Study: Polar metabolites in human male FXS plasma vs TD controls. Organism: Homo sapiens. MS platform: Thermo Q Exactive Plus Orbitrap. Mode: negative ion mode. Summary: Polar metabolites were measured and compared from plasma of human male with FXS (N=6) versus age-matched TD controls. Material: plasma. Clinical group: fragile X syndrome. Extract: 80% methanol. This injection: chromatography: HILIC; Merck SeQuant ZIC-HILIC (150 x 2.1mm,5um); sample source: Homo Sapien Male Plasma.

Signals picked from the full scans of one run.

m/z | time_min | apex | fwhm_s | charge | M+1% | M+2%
148.043 | 5.76 | 2.5e6 | 13 | - | - | -
109.039 | 5.78 | 2.0e6 | 7 | - | - | -
131.035 | 5.78 | 1.5e6 | 9 | - | - | -
139.006 | 5.78 | 8.4e5 | 14 | - | - | -
133.051 | 5.78 | 8.0e5 | 36 | - | - | -
203.082 | 5.81 | 1.0e7 | 16 | 1 | 13 | -
377.048 | 5.81 | 1.4e6 | 13 | 1 | 17 | 6
89.023 | 5.83 | 6.0e6 | 4 | - | - | -
94.979 | 5.85 | 2.0e7 | 14 | - | - | -
76.969 | 5.85 | 5.7e6 | 10 | - | - | -
144.029 | 5.85 | 1.0e6 | 14 | - | - | -
89.023 | 5.90 | 5.9e6 | 116 | - | - | -
109.039 | 5.90 | 1.8e6 | 14 | - | - | -
91.029 | 5.90 | 1.0e6 | 9 | - | - | -
76.969 | 5.93 | 5.3e6 | 4 | - | - | -
146.045 | 5.93 | 1.8e6 | 16 | - | - | -
124.990 | 5.97 | 5.2e6 | 13 | 1 | 2 | 5
96.976 | 5.97 | 8.1e5 | 94 | - | - | -
94.979 | 6.00 | 2.0e7 | 11 | - | - | -
189.040 | 6.00 | 1.9e6 | 14 | 1 | 8 | -
134.027 | 6.02 | 1.5e6 | 14 | - | - | -
91.029 | 6.04 | 1.0e6 | 6 | - | - | -
132.056 | 6.07 | 2.1e6 | 7 | - | - | -
94.979 | 6.12 | 1.8e7 | 4 | - | - | -
179.055 | 6.14 | 1.6e6 | 17 | 1 | 9 | -
155.045 | 6.14 | 1.3e6 | 13 | 1 | 7 | -
163.060 | 6.16 | 3.2e7 | 14 | 1 | 6 | 1
94.979 | 6.16 | 2.0e7 | 4 | - | - | -
101.023 | 6.16 | 1.5e6 | 24 | - | - | -
157.061 | 6.16 | 9.0e5 | 13 | - | - | -
223.028 | 6.17 | 2.5e6 | 16 | - | - | -
327.130 | 6.17 | 1.6e6 | 11 | 1 | 15 | 3
133.013 | 6.19 | 1.1e6 | 37 | - | - | -
311.169 | 6.19 | 9.0e5 | 94 | 1 | 22 | 6
243.062 | 6.21 | 5.3e6 | 14 | 1 | 10 | 1
325.184 | 6.21 | 8.3e5 | 90 | 1 | 23 | 2
132.056 | 6.24 | 2.6e6 | 7 | - | - | -
128.034 | 6.24 | 1.2e6 | 29 | - | - | -
91.029 | 6.24 | 1.2e6 | 6 | - | - | -
131.034 | 6.24 | 1.0e6 | 16 | - | - | -
75.007 | 6.24 | 8.6e5 | 57 | - | - | -
146.081 | 6.28 | 9.9e5 | 14 | - | - | -
134.046 | 6.33 | 5.6e6 | 54 | - | - | -
132.056 | 6.33 | 3.2e6 | 14 | 1 | 9 | -
145.051 | 6.33 | 2.6e6 | 17 | 1 | 7 | -
109.039 | 6.33 | 2.5e6 | 14 | - | - | -
121.051 | 6.33 | 1.4e6 | 26 | - | - | -
151.025 | 6.33 | 1.2e6 | 16 | 1 | 6 | -
91.029 | 6.33 | 1.2e6 | 6 | - | - | -
131.035 | 6.33 | 1.2e6 | 6 | - | - | -
148.051 | 6.33 | 1.1e6 | 19 | - | - | -
157.051 | 6.33 | 1.0e6 | 20 | - | - | -
130.040 | 6.33 | 9.9e5 | 20 | - | - | -
134.035 | 6.33 | 9.9e5 | 20 | - | - | -
122.035 | 6.33 | 9.1e5 | 19 | - | - | -
133.051 | 6.33 | 8.8e5 | 20 | - | - | -
136.051 | 6.33 | 8.8e5 | 19 | - | - | -
150.066 | 6.33 | 8.1e5 | 17 | - | - | -
159.067 | 6.33 | 7.9e5 | 19 | - | - | -
94.979 | 6.36 | 2.1e7 | 13 | - | - | -
76.969 | 6.36 | 6.0e6 | 7 | - | - | -
128.070 | 6.36 | 9.2e5 | 6 | - | - | -
96.976 | 6.43 | 8.8e5 | 24 | - | - | -
116.070 | 6.45 | 2.2e7 | 14 | 1 | 6 | -
128.071 | 6.45 | 1.2e6 | 9 | 1 | 9 | -
94.979 | 6.52 | 2.4e7 | 14 | - | - | -
133.013 | 6.52 | 1.3e6 | 6 | - | - | -
232.924 | 6.55 | 3.6e6 | 74 | - | - | -
132.056 | 6.57 | 2.6e6 | 4 | - | - | -
109.039 | 6.57 | 1.9e6 | 14 | - | - | -
91.029 | 6.57 | 1.1e6 | 16 | - | - | -
76.969 | 6.59 | 6.9e6 | 9 | - | - | -
133.013 | 6.64 | 1.1e6 | 6 | - | - | -
131.035 | 6.66 | 1.3e6 | 6 | - | - | -
90.008 | 6.66 | 8.1e5 | 31 | - | - | -
94.979 | 6.69 | 2.5e7 | 13 | - | - | -
76.969 | 6.69 | 7.1e6 | 17 | - | - | -
134.046 | 6.69 | 5.9e6 | 27 | - | - | -
114.055 | 6.71 | 2.0e7 | 14 | 1 | 6 | -
179.055 | 6.71 | 3.0e6 | 16 | - | - | -
105.018 | 6.71 | 1.8e6 | 16 | 1 | 4 | -
96.976 | 6.71 | 9.9e5 | 30 | - | - | -
192.087 | 6.74 | 1.7e6 | 30 | 1 | 9 | -
168.077 | 6.76 | 3.8e6 | 14 | 1 | 8 | -
149.044 | 6.76 | 1.6e6 | 16 | 1 | 6 | -
180.066 | 6.78 | 7.3e6 | 14 | 1 | 10 | -
354.032 | 6.78 | 1.3e6 | 14 | 1 | 13 | 6
150.022 | 6.78 | 8.3e5 | 20 | - | - | -
177.040 | 6.81 | 9.6e5 | 19 | - | - | -
161.045 | 6.83 | 2.8e6 | 104 | - | - | -
133.013 | 6.83 | 1.5e6 | 6 | - | - | -
125.023 | 6.83 | 1.2e6 | 21 | - | - | -
76.969 | 6.85 | 6.6e6 | 6 | - | - | -
132.056 | 6.90 | 2.0e6 | 7 | - | - | -
121.051 | 6.90 | 1.0e6 | 23 | - | - | -
91.029 | 6.90 | 8.6e5 | 13 | - | - | -
131.035 | 6.93 | 1.0e6 | 7 | - | - | -
172.957 | 6.95 | 1.6e7 | 79 | - | - | -
154.946 | 6.95 | 6.4e6 | 79 | - | - | -
134.046 | 6.95 | 5.9e6 | 23 | - | - | -
173.957 | 6.95 | 1.6e6 | 77 | 1 | 16 | -
292.892 | 6.95 | 1.4e6 | 18 | - | - | -
174.954 | 6.95 | 1.1e6 | 79 | - | - | -
310.902 | 6.95 | 8.6e5 | 19 | - | - | -
94.979 | 6.97 | 2.6e7 | 14 | - | - | -
132.029 | 7.00 | 1.1e6 | 13 | - | - | -
83.024 | 7.04 | 1.5e6 | 16 | - | - | -
92.024 | 7.04 | 8.8e5 | 9 | - | - | -
81.044 | 7.04 | 7.9e5 | 9 | - | - | -
76.969 | 7.07 | 7.1e6 | 7 | - | - | -
135.029 | 7.09 | 1.4e7 | 11 | 1 | 5 | -
101.023 | 7.12 | 1.1e6 | 34 | - | - | -
75.007 | 7.12 | 8.6e5 | 7 | - | - | -
94.979 | 7.14 | 2.5e7 | 11 | - | - | -
128.034 | 7.14 | 1.1e6 | 17 | - | - | -
335.050 | 7.16 | 2.1e7 | 13 | 1 | 11 | 2
182.031 | 7.16 | 8.3e5 | 11 | - | - | -
167.020 | 7.19 | 8.4e7 | 26 | 1 | 6 | -
168.017 | 7.19 | 1.2e6 | 26 | 1 | 5 | -
80.915 | 7.21 | 4.5e6 | 6 | - | - | -
78.917 | 7.23 | 4.7e6 | 7 | - | - | -
357.031 | 7.23 | 9.0e5 | 14 | 1 | 11 | 2
96.976 | 7.23 | 8.0e5 | 7 | - | - | -
149.044 | 7.26 | 2.8e6 | 6 | - | - | -
170.832 | 7.28 | 2.3e6 | 6 | - | - | -
132.056 | 7.28 | 2.2e6 | 9 | - | - | -
168.835 | 7.28 | 1.6e6 | 4 | - | - | -
131.034 | 7.28 | 1.1e6 | 14 | - | - | -
125.023 | 7.28 | 8.3e5 | 13 | 1 | 9 | -
136.050 | 7.28 | 8.0e5 | 7 | - | - | -
80.915 | 7.33 | 7.6e6 | 11 | - | - | -
78.917 | 7.33 | 6.4e6 | 6 | - | - | -
214.783 | 7.33 | 1.7e6 | 9 | - | - | -
254.882 | 7.33 | 1.6e6 | 13 | - | - | -
216.780 | 7.33 | 1.5e6 | 9 | 1 | 7 | 45
252.884 | 7.33 | 1.5e6 | 14 | - | - | -
212.785 | 7.33 | 8.3e5 | 9 | - | - | -
107.035 | 7.35 | 5.1e6 | 16 | - | - | -
145.051 | 7.35 | 2.2e6 | 14 | - | - | -
83.024 | 7.35 | 1.8e6 | 16 | - | - | -
197.807 | 7.35 | 1.5e6 | 24 | - | - | -
91.029 | 7.35 | 1.1e6 | 10 | - | - | -
246.947 | 7.35 | 1.1e6 | 11 | 1 | 5 | 93
148.051 | 7.35 | 1.1e6 | 19 | - | - | -
134.035 | 7.35 | 1.0e6 | 13 | - | - | -
136.050 | 7.35 | 8.8e5 | 11 | - | - | -
135.029 | 7.38 | 1.0e7 | 9 | 1 | 5 | 4
191.055 | 7.38 | 8.3e5 | 10 | - | - | -
128.034 | 7.40 | 1.7e6 | 13 | - | - | -
160.841 | 7.40 | 1.0e6 | 23 | - | - | -
162.838 | 7.40 | 9.6e5 | 24 | - | - | -
133.051 | 7.40 | 8.2e5 | 6 | - | - | -
208.934 | 7.47 | 1.2e7 | 14 | - | - | -
210.931 | 7.47 | 5.1e6 | 14 | - | - | -
179.055 | 7.47 | 2.9e6 | 17 | 1 | 7 | -
312.909 | 7.47 | 1.6e6 | 11 | 1 | 28 | 39
209.934 | 7.47 | 1.3e6 | 16 | 1 | 10 | 36
128.891 | 7.50 | 4.5e6 | 7 | 1 | 12 | 106
96.968 | 7.50 | 2.2e6 | 13 | - | - | -
94.924 | 7.50 | 1.6e6 | 9 | - | - | -
330.919 | 7.50 | 1.4e6 | 10 | 1 | 26 | 41
98.966 | 7.50 | 1.0e6 | 13 | - | - | -
258.921 | 7.50 | 1.4e6 | 9 | - | - | -
232.924 | 7.52 | 5.4e6 | 10 | - | - | -
92.927 | 7.52 | 2.0e6 | 13 | - | - | -
132.885 | 7.52 | 1.9e6 | 10 | - | - | -
406.903 | 7.52 | 1.3e6 | 9 | 1 | 20 | 13
165.040 | 7.52 | 1.1e6 | 16 | 1 | 5 | -
286.912 | 7.52 | 4.0e6 | 10 | - | - | -
285.046 | 7.52 | 2.9e6 | 9 | 1 | 5 | 3
288.909 | 7.52 | 1.8e6 | 10 | - | - | -
276.932 | 7.52 | 9.4e5 | 9 | - | - | -
217.048 | 7.54 | 1.9e7 | 13 | 1 | 7 | 34
181.071 | 7.54 | 3.9e6 | 13 | 1 | 8 | -
128.034 | 7.54 | 2.9e6 | 16 | - | - | -
302.066 | 7.54 | 9.7e5 | 14 | 1 | 9 | 30
233.924 | 7.54 | 8.3e5 | 10 | - | - | -
117.018 | 7.57 | 2.2e6 | 19 | 1 | 7 | -
129.018 | 7.57 | 9.0e5 | 13 | - | - | -
133.051 | 7.59 | 8.2e5 | 6 | - | - | -
130.040 | 7.59 | 7.9e5 | 20 | 1 | 9 | 7
94.979 | 7.61 | 1.8e7 | 6 | - | - | -
203.067 | 7.61 | 4.6e6 | 7 | 1 | 6 | -
75.007 | 7.61 | 8.8e5 | 26 | - | - | -
195.810 | 7.64 | 1.1e6 | 24 | - | - | -
71.012 | 7.66 | 7.9e5 | 7 | - | - | -
170.832 | 7.69 | 8.6e6 | 13 | 1 | 5 | 56
168.835 | 7.69 | 5.3e6 | 13 | - | - | -
174.828 | 7.69 | 1.9e6 | 13 | - | - | -
118.050 | 7.69 | 9.5e5 | 6 | - | - | -
215.032 | 7.71 | 3.8e7 | 21 | 1 | 7 | 35
134.046 | 7.71 | 7.3e6 | 29 | - | - | -
125.023 | 7.71 | 2.0e6 | 70 | - | - | -
161.045 | 7.73 | 4.7e6 | 19 | - | - | -
293.010 | 7.73 | 1.1e6 | 11 | 1 | 8 | 40
96.976 | 7.73 | 8.1e5 | 7 | - | - | -
154.061 | 7.76 | 9.7e6 | 4 | - | - | -
106.040 | 7.76 | 9.0e6 | 10 | 1 | 5 | -
107.035 | 7.76 | 4.8e6 | 10 | - | - | -
109.039 | 7.76 | 2.5e6 | 6 | 1 | 7 | -
